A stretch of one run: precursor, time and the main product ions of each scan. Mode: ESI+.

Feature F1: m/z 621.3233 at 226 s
strong (>30%): 562.1541 556.2877 540.0077 520.0754 518.2999 434.2255 405.2190 401.9799 396.9424 393.9753 388.2697 387.1947 364.8398 352.9455 331.2157 320.1068 318.1715 241.1189 218.1163 215.1205 189.1236 183.1171 173.0905 148.9776 144.1051 123.0389 120.0794 86.0932

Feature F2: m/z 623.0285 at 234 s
strong (>30%): 621.4401 621.2963 609.0941 604.8874 581.0353 566.9014 532.9656 532.9060 527.7836 510.8877 495.4384 481.1241 478.0074 475.9843 441.4091 441.2921 438.6529 432.9472 420.6771 375.1675 346.1183 284.8865 227.1683 193.1001 159.0813 152.0506 151.0741 116.0696

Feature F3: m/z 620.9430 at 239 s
strong (>30%): 596.8769 582.8623 559.0440 536.0170 529.3374 528.4368 525.2568 477.9943 474.3594 457.1536 448.7519 448.3183 443.2485 441.4592 435.0343 424.9196 408.4386 382.1725 296.1170 279.9759 266.1711 253.9968 229.1199 226.9646 195.1162 162.0433 129.1027 89.0622

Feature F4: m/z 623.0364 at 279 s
strong (>30%): 541.0374 539.9994 525.1245 516.1848 514.2492 494.2046 493.9925 477.9854 476.8215 446.9371 415.3732 412.9824 404.0074 393.9646 365.1592 360.1172 346.1699 345.0576 322.9193 309.0444 293.0804 292.9478 287.9476 277.1161 256.8590 256.1364 218.0725 211.0845

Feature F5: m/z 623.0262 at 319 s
strong (>30%): 621.2404 598.2457 597.8131 579.8032 526.8694 510.1724 508.2481 503.0363 449.7873 446.4547 437.9777 422.8028 405.4823 398.0121 395.0473 389.9279 365.0104 331.1865 329.1350 319.2642 305.0904 237.1467 227.1738 223.1353 215.1262 183.1572 123.1204 86.0950

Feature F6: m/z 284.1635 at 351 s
strong (>30%): 197.0819 196.0750 184.0748 159.0672 158.0611 130.0641
medium (5-30%): 240.2410 212.1057 205.1654 198.0877 186.0931 185.0789 183.0672 177.0777 176.0704 175.0629 172.0740 162.0598 160.0786 157.0841 156.0841 146.0575 145.0504 139.0555 132.9316 118.0803 118.0652 104.0476

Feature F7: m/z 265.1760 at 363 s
strong (>30%): 210.0911 196.0750 183.0662
medium (5-30%): 263.0474 250.0929 224.1087 222.0887 214.8641 211.0988 209.0871 195.1160 184.0744 182.1098 180.0795 172.0747 167.0714 162.0659 160.0730 159.0656 156.0796 154.0620 145.0533 139.0815 136.9331 130.9772 110.0672 105.0294 95.0809

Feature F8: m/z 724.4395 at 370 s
strong (>30%): 437.1934
medium (5-30%): 666.0776 536.7812 481.2680 454.1729 453.1639 444.1037 440.7828 440.2045 439.1892 438.2638 438.1974 437.3134 437.1305 435.1047 416.2286 410.9452 386.1152 375.9726 345.1241 343.8440 319.0839 313.3296 261.1586 254.2978 184.0735
weak (<5%): 437.2701 315.1477

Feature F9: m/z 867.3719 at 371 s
strong (>30%): 453.1669
medium (5-30%): 455.1680 454.1699
weak (<5%): 793.1133 644.9774 591.0871 476.0749 458.3013 457.1786 457.0496 456.1697 455.0814 454.0516 453.0737 453.0307 452.8884 452.8241 452.2490 439.1272 437.1896 415.3284 410.2197 380.2239 343.1289 310.1775 288.9366 286.9937 229.1828

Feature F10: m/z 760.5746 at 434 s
strong (>30%): 184.0717
medium (5-30%): 758.5334 744.1927 692.3872 669.7549 645.3305 589.5273 528.8931 520.8463 504.3528 496.3451 482.1747 445.3008 420.9659 416.0618 392.3106 384.8579 367.1748 353.1872 300.0771 195.0132 185.1004 185.0804 177.1096 155.0356 142.9478 124.9980 86.0969

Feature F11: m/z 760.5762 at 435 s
strong (>30%): 184.0725
medium (5-30%): 760.5745 660.5946 645.1280 623.4918 618.3405 590.0623 589.4927 437.1170 421.1043 405.2382 387.2153 386.9037 386.2276 380.9796 361.1546 349.2234 347.2537 337.1676 322.1726 308.2930 245.1505 219.1360 186.0741 185.0766 149.1304 110.0920 99.1353

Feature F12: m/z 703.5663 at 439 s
strong (>30%): 184.0744
medium (5-30%): 703.5737 673.2543 638.3326 634.8570 628.9907 610.5038 607.5590 606.5418 551.4616 543.2906 507.0677 502.8243 433.1299 425.9616 422.1793 421.2516 408.2748 403.9803 365.2055 338.2867 309.2058 307.2202 298.1494 234.8818 125.0206 122.1018 104.1048

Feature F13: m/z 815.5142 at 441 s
strong (>30%): 184.0725
medium (5-30%): 813.6898 637.1671 633.5695 628.4715 579.2734 535.8239 531.2497 505.2334 492.8932 487.2827 481.7566 475.1087 455.0607 415.2884 405.9597 350.8940 345.1501 243.2253 228.1701 224.0186 208.0107 185.0743 139.0230 133.0969 104.1046 86.0989 83.0915

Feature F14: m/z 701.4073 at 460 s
strong (>30%): 701.4074 409.2903 184.0736
medium (5-30%): 605.5436 556.3334 555.3531 531.2721 503.2421 411.2871 401.2390 398.8576 395.2493 390.2935 383.1285 363.2811 358.3763 335.1179 333.1188 322.2228 315.1062 279.1579 216.0779 203.8012 185.0805 177.0488 173.1403 154.1384 153.1111

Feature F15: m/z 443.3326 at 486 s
strong (>30%): 443.3350
medium (5-30%): 441.2755 440.4784 408.8164 401.1640 400.2488 387.3153 381.1202 377.2380 331.2090 327.2417 314.9996 289.2242 281.0946 244.8182 242.1631 215.0305 208.2036 195.1829 186.9243 173.9628 168.1448 164.9178 159.1139 159.0889 135.1088 121.8711 109.0997

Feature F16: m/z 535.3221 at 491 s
strong (>30%): 535.3210 264.2614
medium (5-30%): 533.2449 532.3790 427.4715 353.0864 350.2534 349.2237 308.1642 304.0812 282.2832 270.3184 265.1761 260.2180 252.0772 235.1554 211.1421 184.8886 183.0660 182.0883 177.1282 149.1306 137.1309 133.0624 132.1056 125.0180 97.0995 93.0738

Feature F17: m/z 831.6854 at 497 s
strong (>30%): 184.0719
medium (5-30%): 829.0124 659.1178 577.3126 553.5156 467.5473 426.4157 393.2757 367.1556 361.2757 343.3018 343.2207 305.9836 283.0169 280.2815 271.0934 264.8460 255.0968 239.2268 217.1837 217.1544 201.0889 182.0319 133.0878 126.0000 89.0592 87.0475 65.0217

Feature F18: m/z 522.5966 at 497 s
strong (>30%): 522.5967
medium (5-30%): 513.0007 447.2617 410.7833 403.2377 399.2029 382.3234 351.2509 302.1436 299.1927 297.2944 279.1910 273.1751 271.3291 271.2047 270.3052 269.1463 259.1288 253.1101 225.1770 220.8432 210.1006 207.1005 205.0004 193.1108 184.0752 120.9597 79.0556

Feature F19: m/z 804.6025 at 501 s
strong (>30%): 184.0726
medium (5-30%): 804.6011 788.6047 785.5908 682.3815 662.6426 562.3146 559.3022 491.2745 485.3578 391.2642 353.2173 342.0068 329.3164 306.2690 265.2831 221.1329 197.0672 194.1205 186.0722 185.0730 179.1312 177.1102 168.0337 146.9756 140.0701 133.0837 99.1156

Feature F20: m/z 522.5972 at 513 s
strong (>30%): 522.5969
medium (5-30%): 506.5529 467.2607 420.9058 383.3528 382.8961 380.2247 379.1440 364.2677 352.3630 351.2283 337.1030 331.8681 318.1688 299.1970 270.3387 268.2953 238.0944 216.0638 184.0764 183.1202 177.0228 166.1071 155.0360 133.0848 119.0851 98.9833 85.1040

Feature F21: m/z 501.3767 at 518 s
strong (>30%): 501.3775
medium (5-30%): 460.2870 435.2955 400.2965 376.2155 305.2092 301.2080 289.3020 288.1603 283.2549 275.1608 264.2710 259.2028 255.2370 241.1218 237.2147 236.0069 231.0768 225.0760 217.0786 199.0116 186.0990 184.0735 158.9660 145.0973 140.0726 91.0599 81.0548

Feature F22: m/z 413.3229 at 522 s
strong (>30%): 413.3205
medium (5-30%): 411.4787 398.3333 352.3170 337.2040 334.3156 297.2085 283.2910 253.0909 245.9853 239.0791 195.1796 194.0759 185.0722 184.0676 176.0950 174.0672 171.9911 169.0296 124.9975 123.1160 123.0873 115.0713 113.0990 95.0827 93.0679 83.0532 65.9321

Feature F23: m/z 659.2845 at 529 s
strong (>30%): 659.2880
medium (5-30%): 657.5754 657.3633 639.3139 639.2698 589.3094 584.9169 582.2346 581.2332 520.5084 503.4990 502.4937 409.3019 372.2080 365.1814 363.2844 359.3551 349.2234 335.2178 333.2433 248.2195 229.9416 210.1236 149.1207 125.0913 124.0928 121.1095 118.0760

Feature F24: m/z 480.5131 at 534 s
strong (>30%): 480.5128
medium (5-30%): 464.5402 429.3771 423.3600 410.3894 402.1959 312.3522 297.2504 293.2372 289.1567 285.1181 273.1499 268.2964 265.1410 257.1492 256.2620 254.2819 228.2326 210.1500 207.1381 191.0230 184.0735 174.0651 151.1157 121.0999 111.0790 107.0848 102.0904

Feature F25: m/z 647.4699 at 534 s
strong (>30%): 647.4689
medium (5-30%): 312.1204 253.2719 127.1161
weak (<5%): 584.3607 402.9258 375.3063 371.2661 363.2892 359.2278 339.2741 331.2308 321.2393 321.0577 319.2580 308.2868 282.2830 277.1362 265.2672 262.2553 251.0498 247.1658 210.1039 208.0947 158.9711 156.1342 151.0766 121.0625

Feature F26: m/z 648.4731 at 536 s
strong (>30%): 648.4766 646.6326 446.3974 415.1349 394.2234 350.2691 334.2856 321.2694 292.2002 288.0020 267.1192 264.2690 147.1157
medium (5-30%): 645.6301 623.4739 603.3831 457.1285 356.4305 349.2468 323.2378 309.1602 283.8477 283.2050 265.2771 258.1832 249.1199 223.0975 125.0716

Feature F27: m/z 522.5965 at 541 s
strong (>30%): 522.5980
weak (<5%): 513.7482 506.5513 494.1242 485.0289 480.5260 477.3721 459.3313 458.8329 458.7265 448.2122 439.3101 431.6899 355.2109 347.9987 341.3451 335.1304 325.9944 298.2547 242.2802 235.9545 232.0745 203.1404 184.0749 135.1154 128.8496 121.1106 85.1001

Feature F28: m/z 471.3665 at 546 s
strong (>30%): 471.3656
medium (5-30%): 469.3203 468.5283 457.3402 427.1923 390.2820 371.1776 339.1163 319.2505 313.1111 291.2253 270.2859 249.1100 240.2643 238.1031 227.1741 217.1546 209.1942 198.0899 187.1497 151.0985 139.1049 135.1179 124.0819 118.0848 111.0642 95.0460 88.0371

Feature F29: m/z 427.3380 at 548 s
strong (>30%): 427.3394 324.3257
medium (5-30%): 425.2932 425.2262 425.1770 413.0667 399.2227 339.3027 330.2902 326.2984 325.3314 324.2454 302.1327 296.3149 199.1124 184.0722 174.9904 167.9924 138.1219 133.1036 133.0783 123.1183 121.1018 120.0846 119.0844 111.0871 87.0568 70.0157

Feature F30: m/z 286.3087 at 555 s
strong (>30%): 188.0717 186.0531 175.0621
medium (5-30%): 284.2918 284.1585 226.0818 202.0841 201.0731 198.1849 192.2031 189.1045 183.0526 176.0630 172.1269 162.0507 148.0620 147.0706 146.1237 146.0624 142.0674 139.1119 126.1027 124.0818 115.9678 109.1016 102.0902 96.0700 91.0574

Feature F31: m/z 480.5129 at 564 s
strong (>30%): 480.5126
medium (5-30%): 477.2851 427.3025 393.0429 368.3409 331.1286 312.3268 284.3011 258.2805 256.2613 228.2330 184.0730 133.0645 118.0911 116.1057 109.0994 100.0736
weak (<5%): 478.4248 462.4805 415.2307 347.9726 339.2036 256.2982 207.1862 137.0935 127.1113 98.1009 97.1013

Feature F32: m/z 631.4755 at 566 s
strong (>30%): 631.4743
medium (5-30%): 629.5275 629.4637 629.3140 628.4108 538.5043 504.4288 450.0450 434.3126 421.2434 408.9163 405.3307 404.0511 373.8245 365.3298 320.2812 302.1432 298.1588 297.1677 293.1653 261.1487 253.1387 237.0644 235.1249 201.0523 111.0432 104.1045 97.0975

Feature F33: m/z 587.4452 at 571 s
strong (>30%): 587.4493
medium (5-30%): 585.4514 585.4081 543.3914 539.3860 503.3939 477.3988 452.1139 448.3517 421.4191 389.2146 387.3306 385.3146 349.2425 342.7720 335.2546 321.2283 293.2131 287.1555 282.2152 269.9788 240.0826 221.0827 190.1063 165.1679 148.1104 107.9648 97.1015

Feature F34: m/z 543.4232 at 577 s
strong (>30%): 543.4229
medium (5-30%): 541.4105 541.3596 523.3953 451.2990 424.2971 300.1878 291.2188 287.2029 282.1721 279.1451 276.2401 265.1798 264.2742 263.1928 261.1186 254.2187 237.1657 233.0784 216.1221 185.0781 174.1228 144.1197 124.0913 112.0784 107.0868 97.1016 93.0739

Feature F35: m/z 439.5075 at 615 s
strong (>30%): 439.5130 437.3798 437.2307 436.3956 406.4048 405.3849 401.3674 351.1588 311.1766 234.1876 200.1097 191.1798 185.1215 183.1390 183.0207 174.9816 167.1386 161.0960 145.1022 139.0747 132.1004 121.1131 108.0848 107.0503 98.1005 95.0893 91.0523 88.0726

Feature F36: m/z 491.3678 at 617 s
strong (>30%): 489.4475 489.4210 489.3862 489.3195 488.4056 443.3839 438.3780 431.3355 385.3459 382.3667 351.2142 310.2407 274.2217 274.1164 271.2509 250.2283 244.1592 184.0383 165.1169 165.0914 151.0814 137.1380 132.0875 128.0681 111.0475 109.1017 89.0621 85.1002

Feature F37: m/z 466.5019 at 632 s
strong (>30%): 466.4989
medium (5-30%): 464.2929 433.4305 421.2431 419.3889 411.2668 410.3965 373.1751 325.0226 298.3120 285.2954 270.2830 256.2582 254.2538 251.0807 243.2830 242.2831 242.2484 228.2311 226.2572 226.2132 209.0962 196.0109 173.0826 113.0589 109.0982 99.0621 95.0827

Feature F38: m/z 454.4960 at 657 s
strong (>30%): 454.4940
medium (5-30%): 452.5137 452.2739 411.2345 392.3773 377.3761 369.2686 319.1649 282.3144 268.2940 266.2646 255.2876 254.2874 222.2010 198.0644 187.1087 185.1805 184.0731 182.1552 151.1178 145.1018 140.0747 121.0996 118.0825 109.0987 97.0661 85.1037 79.0498

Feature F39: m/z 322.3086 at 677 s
strong (>30%): 322.3108
medium (5-30%): 320.3012 305.2388 263.2397 260.2265 255.1879 252.1235 249.0806 239.1737 236.2072 225.1612 224.1066 224.0173 214.1732 214.0801 208.1652 188.1454 187.1543 183.0571 181.1259 178.1235 160.0899 150.0611 114.0413 110.0621 98.0967 95.0804 80.9434

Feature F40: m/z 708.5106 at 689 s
strong (>30%): 664.4550 663.4494 608.3943 607.3864 551.3283 495.2653
medium (5-30%): 687.4702 665.4618 664.5533 609.4000 608.2426 569.3495 554.3329 553.3354 553.3184 552.3362 551.4128 547.2571 497.2805 496.2692 349.7436 333.1319 207.1203 172.1111 147.1152
weak (<5%): 663.5765 608.1609 363.1784

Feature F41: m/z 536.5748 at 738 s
strong (>30%): 536.5754
medium (5-30%): 385.3024 354.3647 343.2274 284.2886 264.2677 225.1203 195.0936 171.0124 124.0868 111.1143 101.0714
weak (<5%): 515.4571 499.3846 434.3620 423.2608 362.4364 336.8004 326.3462 305.2641 280.2514 266.2776 261.1709 227.1738 226.8983 145.0204 142.1289 100.0458

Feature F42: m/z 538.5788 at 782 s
strong (>30%): 265.2677 264.2694
medium (5-30%): 536.7395 536.6061 536.3355 535.3270 522.5994 494.5222 479.3248 397.1131 347.8954 345.2532 343.2205 317.2152 315.1856 298.2036 284.2961 264.3270 256.2623 252.2712 193.1607 172.0410 167.0895 155.1743 146.0638 139.1190 117.0524 94.0718

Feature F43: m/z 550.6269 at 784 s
strong (>30%): 550.6247
medium (5-30%): 547.5829 534.5536 508.5396 505.3397 504.3169 501.4411 480.4999 477.4069 359.1216 298.3543 292.1687 289.1898 286.0614 282.3151 272.1089 230.0984 217.1837 208.9755 207.1290 206.1033 201.1311 180.0634 152.1165 149.1280 121.9499 101.0664 76.9524

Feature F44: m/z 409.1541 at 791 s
strong (>30%): 270.0619 268.0625
medium (5-30%): 392.2172 365.2358 311.0894 309.0859 308.3011 271.0646 269.0644 255.0142 251.1193 247.0973 245.0394 232.0268 231.0065 229.0204 227.0327 213.0024 212.0055 211.0084 210.0101 204.0223 186.0016 184.0724 178.9986 147.0699 146.0928 111.0878

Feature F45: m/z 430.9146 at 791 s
strong (>30%): 309.0885 268.0630 226.9467 158.9628 90.9757
medium (5-30%): 429.3667 429.2169 428.2744 391.2140 361.1899 360.2272 338.3378 294.9419 280.2557 270.0647 253.1963 250.8831 247.1698 240.2278 229.0209 224.0165 205.0807 205.0067 204.9697 182.9912 150.0767 100.1078 82.8671

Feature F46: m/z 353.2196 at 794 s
strong (>30%): 254.1432 231.1465 230.1399 213.1161 172.0867 148.0866
medium (5-30%): 311.0818 303.0670 270.2111 270.0663 264.2663 232.1508 231.0089 217.0641 184.0741 174.9921 174.0782 173.0866 150.0620 149.0928 149.0677 132.0762 131.0602 124.0889 118.8660 98.9852 91.0580 90.9783

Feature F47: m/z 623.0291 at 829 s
strong (>30%): 557.9814 557.9110 554.8306 540.0047 497.4218 495.8315 480.3737 476.1961 474.2678 468.8764 459.1057 451.4417 429.1457 415.9665 415.2553 414.2271 412.7921 393.9659 379.7548 357.8533 302.1362 292.9256 287.9709 244.9080 238.0938 230.9646 208.9928 176.0847

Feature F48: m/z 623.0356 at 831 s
strong (>30%): 623.0431 615.3097 597.9010 594.6199 572.6368 554.2361 541.7333 540.0172 528.2532 515.6604 486.9572 452.3586 444.1270 442.7750 439.0436 418.1280 415.9684 393.9792 351.9517 334.4068 290.9313 254.9318 247.9441 206.0006 172.9755 160.9770 131.9731 125.9933

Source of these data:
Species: Pseudomonas aeruginosa
Mass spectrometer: maXis
Treatment: bicarbonate
Strain: PACF09
Project: Bicarbonate and Pseudomonas 3D
Accession: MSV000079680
